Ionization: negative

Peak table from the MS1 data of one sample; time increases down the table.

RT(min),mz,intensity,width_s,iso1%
18.52,150.963,2.1e5,32,-
18.52,400.658,2.1e5,9,-
18.52,73.978,2.1e5,6,-
18.52,812.750,1.8e5,13,-
18.52,76.200,1.8e5,12,-
18.52,70.313,1.8e5,16,-
18.52,82.087,1.6e5,6,-
18.52,661.451,1.5e5,12,-
18.52,505.849,1.4e5,23,-
18.52,719.432,1.3e5,6,-
18.52,182.924,1.3e5,10,-
18.52,288.888,1.2e5,11,-
18.52,188.956,9.9e4,7,-
18.52,105.936,9.2e4,10,-
18.52,272.947,8.4e4,7,-
18.52,350.930,7.3e4,10,-
18.55,91.640,4.9e5,20,-
18.55,825.065,2.7e5,12,-
18.55,898.711,2.6e5,12,-
18.55,387.879,1.6e5,7,-
18.55,401.086,1.5e5,12,-
18.55,367.859,1.3e5,23,-
18.55,349.390,1.3e5,15,-
18.55,271.938,1.2e5,12,-
18.55,694.804,1.1e5,10,-
18.55,116.963,1.1e5,10,-
18.55,626.131,1.0e5,6,-
18.55,483.875,8.9e4,23,-
18.55,347.716,8.2e4,9,-
18.56,335.399,2.2e5,20,-
18.56,697.109,1.2e5,20,90
18.57,167.961,4.2e5,41,-
18.57,294.890,3.7e5,30,-
18.57,932.700,3.2e5,16,-
18.57,803.075,3.1e5,16,-
18.57,168.962,2.9e5,31,-
18.57,984.180,2.4e5,9,-
18.57,732.430,2.1e5,20,-
18.57,720.770,2.0e5,7,-
18.57,369.387,1.4e5,17,-
18.57,101.012,8.6e4,13,-
18.57,417.863,8.0e4,7,-
18.57,337.905,6.2e4,10,-
18.59,614.305,9.0e4,15,-
18.59,440.837,9.0e4,28,-
18.59,506.872,8.9e4,26,-
18.59,498.820,5.5e4,7,-
18.59,336.892,3.9e4,7,-
18.59,296.920,3.9e5,25,-
18.59,548.830,3.7e5,22,-
18.59,229.023,3.1e5,14,-
18.59,683.779,2.9e5,10,-
18.59,944.028,2.9e5,15,-
18.59,454.352,2.8e5,15,-
18.59,465.856,2.8e5,22,-
18.59,315.402,2.7e5,10,46
18.59,979.349,2.4e5,12,-
18.59,567.832,2.4e5,19,-
18.59,402.885,2.3e5,21,-
18.59,378.887,2.2e5,13,-
18.59,76.200,2.1e5,6,-
18.59,334.914,2.1e5,10,-
18.59,294.918,2.0e5,29,-
18.59,590.817,1.9e5,20,-
18.59,779.764,1.7e5,12,-
18.59,401.078,1.5e5,13,-
18.59,335.057,1.5e5,15,-
18.59,355.902,1.3e5,16,-
18.59,402.373,1.3e5,19,-
18.59,83.726,1.1e5,29,-
18.59,182.989,1.0e5,13,-
18.59,191.951,1.0e5,7,-
18.59,93.861,8.5e4,9,-
18.59,481.859,7.0e4,6,-
18.61,343.897,3.1e5,25,-
18.61,440.830,1.7e5,26,-
18.61,527.331,1.6e5,23,-
18.61,420.865,1.1e5,17,-
18.61,509.841,5.7e4,19,-
18.61,394.037,3.8e4,22,-
18.62,162.968,4.4e5,6,-
18.62,400.896,4.0e5,25,-
18.62,294.922,3.9e5,29,-
18.62,185.977,3.6e5,33,-
18.62,588.837,3.4e5,20,-
18.62,334.881,3.4e5,24,-
18.62,789.744,3.3e5,19,-
18.62,163.015,3.0e5,20,-
18.62,122.972,2.8e5,31,-
18.62,228.838,2.7e5,3,-
18.62,100.002,2.6e5,20,-
18.62,706.785,2.4e5,22,-
18.62,103.414,2.2e5,4,-
18.62,966.018,2.2e5,10,-
18.62,749.767,2.1e5,6,-
18.62,803.408,2.1e5,6,-
18.62,767.754,2.0e5,10,-
18.62,228.917,2.0e5,16,-
18.62,601.806,2.0e5,5,-
18.62,294.768,1.8e5,8,-
18.62,400.834,1.7e5,26,-
18.62,122.962,1.6e5,13,-
18.62,100.219,1.5e5,26,-
18.62,295.036,1.5e5,13,-
18.62,972.692,1.3e5,6,-
18.62,586.819,1.1e5,23,-
18.62,228.895,1.0e5,3,-
18.62,72.535,9.6e4,13,-
18.62,295.044,8.7e4,6,-
18.62,484.876,7.1e4,6,-
18.62,256.237,5.8e4,4,-
18.62,268.807,5.5e4,6,-
18.64,772.752,4.7e5,9,-
18.64,400.841,4.6e5,26,-
18.64,334.876,4.2e5,28,-
18.64,408.884,3.8e5,23,-
18.64,707.775,3.5e5,7,-
18.64,227.948,3.2e5,28,-
18.64,759.767,2.6e5,13,-
18.64,147.963,2.4e5,36,-
18.64,813.739,2.4e5,17,-
18.64,628.831,2.1e5,7,-
18.64,865.731,1.9e5,19,-
18.64,754.757,1.8e5,7,-
18.64,294.882,1.7e5,29,-
18.64,719.433,1.5e5,9,-
18.64,205.966,1.5e5,19,-
18.64,951.697,1.3e5,13,-
18.64,143.108,1.2e5,7,-
18.64,643.801,1.1e5,6,-
18.64,364.880,9.8e4,7,-
18.64,87.974,9.6e4,9,-
18.64,383.890,9.5e4,13,-
18.64,363.887,8.3e4,26,-
18.64,360.895,8.1e4,10,-
18.64,248.895,8.1e4,4,-
18.64,440.615,7.4e4,5,-
18.64,486.855,6.8e4,9,-
18.66,400.655,1.6e5,3,-
18.66,367.902,5.0e4,9,-
18.67,878.216,3.6e5,22,-
18.67,165.974,3.6e5,22,-
18.67,692.787,2.5e5,25,-
18.67,648.121,2.5e5,8,-
18.67,101.989,2.2e5,34,-
18.67,82.087,1.8e5,10,-
18.67,527.830,1.5e5,4,-
18.67,334.734,1.4e5,3,-
18.67,297.915,1.3e5,10,-
18.67,306.922,1.0e5,4,-
18.67,268.910,9.7e4,22,-
18.67,694.764,6.4e4,7,-
18.67,418.905,5.4e4,9,-
18.67,347.713,5.3e4,7,-
18.67,105.019,5.3e4,6,-
18.69,646.791,6.5e4,12,-
18.69,719.100,3.5e5,16,-
18.69,944.028,2.1e5,9,-
18.69,123.003,1.7e5,20,-
18.69,971.694,1.1e5,6,-
18.69,294.877,8.7e4,11,-
18.69,322.889,7.7e4,6,-
18.69,419.868,6.4e4,4,-
18.69,368.068,6.4e4,9,-
18.69,367.696,5.2e4,9,-
18.71,138.999,1.1e5,10,-
18.71,478.858,8.8e4,12,-
18.71,400.664,7.7e4,8,-
18.71,336.891,6.9e4,4,-
18.71,354.893,6.8e4,15,-
18.71,350.931,4.1e4,6,-
18.74,228.923,4.2e5,9,-
18.74,228.842,2.3e5,12,-
18.74,122.932,1.8e5,7,-
18.74,229.027,1.7e5,6,-
18.74,294.773,1.2e5,12,-
18.74,161.952,1.0e5,9,-
18.74,334.738,9.6e4,10,-
18.74,540.821,6.8e4,7,-
18.74,648.456,5.8e4,6,-
18.74,347.718,5.2e4,6,-
18.74,547.326,5.0e4,7,-
18.76,634.301,5.0e4,4,-
18.76,257.922,1.2e5,3,-
18.76,334.733,1.1e5,4,-
18.76,163.994,1.1e5,15,-
18.76,81.015,6.5e4,6,-
18.76,394.853,5.2e4,6,-
18.76,233.155,5.1e4,7,-
18.76,269.041,4.6e4,7,-
18.79,172.958,2.3e5,38,-
18.79,188.871,1.3e5,9,-
18.79,145.015,6.3e4,6,-
18.79,412.887,6.1e4,16,-
18.79,439.864,5.5e4,4,-
18.79,482.855,5.0e4,4,-
18.79,232.925,3.9e4,6,-
18.81,162.906,2.5e5,13,-
18.81,163.016,2.5e5,12,-
18.81,123.004,1.3e5,13,-
18.81,601.806,1.3e5,3,-
18.81,266.929,1.2e5,24,-
18.81,865.731,1.1e5,7,-
18.81,295.041,1.0e5,9,-
18.81,143.108,1.0e5,6,-
18.81,401.085,9.8e4,9,-
18.81,335.062,8.6e4,10,-
18.81,87.045,7.9e4,6,-
18.81,364.881,7.5e4,9,-
18.81,138.911,6.3e4,24,-
18.81,417.862,6.2e4,4,-
18.81,228.896,6.0e4,7,-
18.81,356.886,5.4e4,4,-
18.81,246.930,5.3e4,14,-
18.81,227.924,5.2e4,4,-
18.81,241.217,4.9e4,3,-
18.81,328.880,4.5e4,4,-
18.81,418.866,4.3e4,4,-
18.81,114.936,4.1e4,27,-
18.84,189.009,1.3e5,12,-
18.84,80.965,1.1e5,12,-
18.84,284.959,3.6e4,3,-
18.86,966.019,1.5e5,7,-
18.86,334.914,8.5e4,7,-
18.86,419.867,3.8e4,4,-
18.89,979.348,1.1e5,6,-
18.89,873.719,7.1e4,10,-
18.89,268.910,4.5e4,3,-
18.89,303.903,4.3e4,6,-
18.89,439.863,4.1e4,2,-
18.89,240.950,3.6e4,6,-
18.91,817.402,5.1e4,6,-
18.91,167.015,4.3e4,12,-
18.91,228.951,4.1e4,6,-
18.91,139.002,3.5e4,12,-
18.93,188.949,1.2e5,12,-
18.93,200.958,1.0e5,21,-
18.93,145.979,4.9e4,6,-
18.93,409.856,4.4e4,11,-
18.93,336.891,3.8e4,4,-
18.93,241.218,3.6e4,6,-
18.93,272.947,3.5e4,6,-
18.96,232.925,7.1e4,3,-
18.96,878.712,6.9e4,9,-
18.96,154.948,5.9e4,19,-
18.96,900.698,5.1e4,6,-
18.96,244.875,5.0e4,7,-
18.98,799.732,1.2e5,9,-
18.98,865.378,7.0e4,6,-
18.98,162.906,6.9e4,8,-
18.98,737.420,6.3e4,6,-
18.98,134.986,5.1e4,15,-
18.98,914.028,4.1e4,7,-
18.98,991.665,4.0e4,6,-
18.98,99.926,3.8e4,10,-
19.00,620.787,1.3e5,9,-
19.00,461.838,5.1e4,11,-
19.01,779.736,1.5e5,9,-
19.01,746.748,1.5e5,9,-
19.01,832.717,1.2e5,9,-
19.01,852.717,8.8e4,10,-
19.01,794.734,8.4e4,7,-
19.01,567.803,8.1e4,9,-
19.01,905.697,7.7e4,6,-
19.01,668.766,6.1e4,11,13
19.01,938.681,5.7e4,6,-
19.01,180.959,5.0e4,15,-
19.01,409.357,4.0e4,6,-
19.03,673.771,1.9e5,8,18
19.03,418.840,5.8e4,10,-
19.03,326.910,4.3e4,12,-
19.03,408.856,3.4e5,11,-
19.03,355.874,3.4e5,9,8
19.03,628.774,3.0e5,9,-
19.03,840.707,2.7e5,9,13
19.03,375.870,2.4e5,12,14
19.03,693.767,1.6e5,9,30
19.03,726.752,1.5e5,10,-
19.03,640.783,1.4e5,9,21
19.03,195.906,1.3e5,15,-
19.03,946.672,1.2e5,9,-
19.03,272.883,8.7e4,12,-
19.03,587.799,8.7e4,8,25
19.03,356.375,3.7e4,8,71
19.05,595.786,5.8e4,6,26
19.06,522.806,3.0e5,12,7
19.06,562.801,2.2e5,12,4
19.06,734.739,2.1e5,9,-
19.06,114.934,1.3e5,23,-
19.06,701.753,1.3e5,8,-
19.06,681.758,1.1e5,6,27
19.06,648.770,1.0e5,6,15
19.06,787.722,9.6e4,6,41
19.06,383.857,8.8e4,8,-
19.06,284.899,8.7e4,11,-
19.06,754.738,8.5e4,6,-
19.06,118.927,7.1e4,24,-
19.06,286.917,6.5e4,13,-
19.06,762.724,5.8e4,6,-
19.06,500.825,3.8e4,14,-
19.08,603.773,6.1e4,6,37
19.08,656.757,6.0e4,6,38
19.08,392.882,4.1e4,11,-
19.08,117.929,2.9e5,24,-
19.08,856.680,1.5e5,6,-
19.08,709.741,9.2e4,6,-
19.08,636.761,8.2e4,6,32
19.08,689.745,7.1e4,6,37
19.08,742.724,6.7e4,6,-
19.08,962.645,6.5e4,8,-
19.08,575.790,6.5e4,6,-
19.08,469.825,4.0e4,9,-
19.08,143.916,3.9e4,21,-
19.08,684.743,3.9e4,8,-
19.10,664.743,5.2e4,6,43
19.10,583.777,3.6e4,7,32
19.11,644.748,1.6e5,6,17
19.11,750.715,1.2e5,8,-
19.11,363.861,1.1e5,8,16
19.11,872.654,7.8e4,8,-
19.11,288.896,7.5e4,16,-
19.11,220.945,6.8e4,15,-
19.11,697.732,5.9e4,6,40
19.11,978.621,5.2e4,6,-
19.11,611.762,4.8e4,6,33
19.11,591.764,3.6e4,6,36
19.13,432.817,4.9e5,9,8
19.13,472.809,2.5e5,9,6
19.13,538.780,1.8e5,8,8
19.13,578.775,1.1e5,9,-
19.13,371.848,6.6e4,7,26
19.13,477.812,5.6e4,5,-
19.13,619.749,3.6e4,6,57
19.14,424.830,1.1e5,8,26
19.14,660.721,1.1e5,6,27
19.14,766.689,1.0e5,8,-
19.14,594.748,6.7e4,9,-
19.14,652.735,5.8e4,6,50
19.14,888.628,5.3e4,8,-
19.14,672.730,5.1e4,5,53
19.14,156.952,5.0e4,26,-
19.14,994.594,4.2e4,6,-
19.14,599.751,4.2e4,5,38
19.14,391.844,3.8e4,8,-
19.14,668.708,3.8e4,6,65
19.14,680.720,3.7e4,5,-
19.14,607.738,3.6e4,6,30
19.16,485.798,4.4e4,6,-
19.16,488.783,1.9e5,9,4
19.16,180.933,8.8e4,17,-
19.16,782.663,8.3e4,8,-
19.16,440.804,7.0e4,9,40
19.16,610.725,5.0e4,9,-
19.16,493.786,4.7e4,6,32
19.16,904.601,4.3e4,8,-
19.16,615.727,4.1e4,5,-
19.16,501.772,4.0e4,5,-
19.16,261.883,3.9e4,14,-
19.18,554.756,1.3e5,8,-
19.18,570.730,1.0e5,9,8
19.18,676.698,8.3e4,6,37
19.19,448.791,3.7e5,10,10
19.19,161.958,2.3e5,20,-
19.19,140.940,1.7e5,23,-
19.19,798.637,5.9e4,6,-
19.19,206.918,4.5e4,17,-
19.19,920.576,3.9e4,6,-
19.19,623.714,3.7e4,8,46
19.19,684.684,3.6e4,5,67
19.21,504.757,1.3e5,11,-
19.21,304.870,7.5e4,12,-
19.21,262.878,2.2e5,14,-
19.21,200.942,7.7e4,22,-
19.21,814.609,6.1e4,8,-
19.21,626.698,4.6e4,12,-
19.21,216.932,3.6e4,15,-
19.23,692.672,7.0e4,7,29
19.23,506.755,3.8e4,9,-
19.23,642.672,3.4e4,12,-
19.24,382.819,4.3e5,11,4
19.24,180.952,1.0e5,17,-
19.24,708.645,6.4e4,9,33
19.24,548.746,5.3e4,10,-
19.24,830.584,5.3e4,9,-
19.24,588.702,4.1e4,8,-
19.24,670.687,3.5e4,8,-
19.26,464.765,3.1e5,14,9
19.26,520.731,1.1e5,14,6
19.26,442.783,4.5e4,14,-
19.26,586.704,1.2e5,11,-
19.26,400.791,9.7e4,22,-
19.26,564.722,6.5e4,15,-
19.26,302.891,4.3e4,20,-
19.26,846.560,4.1e4,12,-
19.26,318.865,4.1e4,10,-
19.26,236.919,3.8e4,5,-
19.28,398.793,3.6e5,17,-
19.28,480.738,2.4e5,33,-
19.28,320.844,1.4e5,22,-
19.28,602.677,9.3e4,17,-
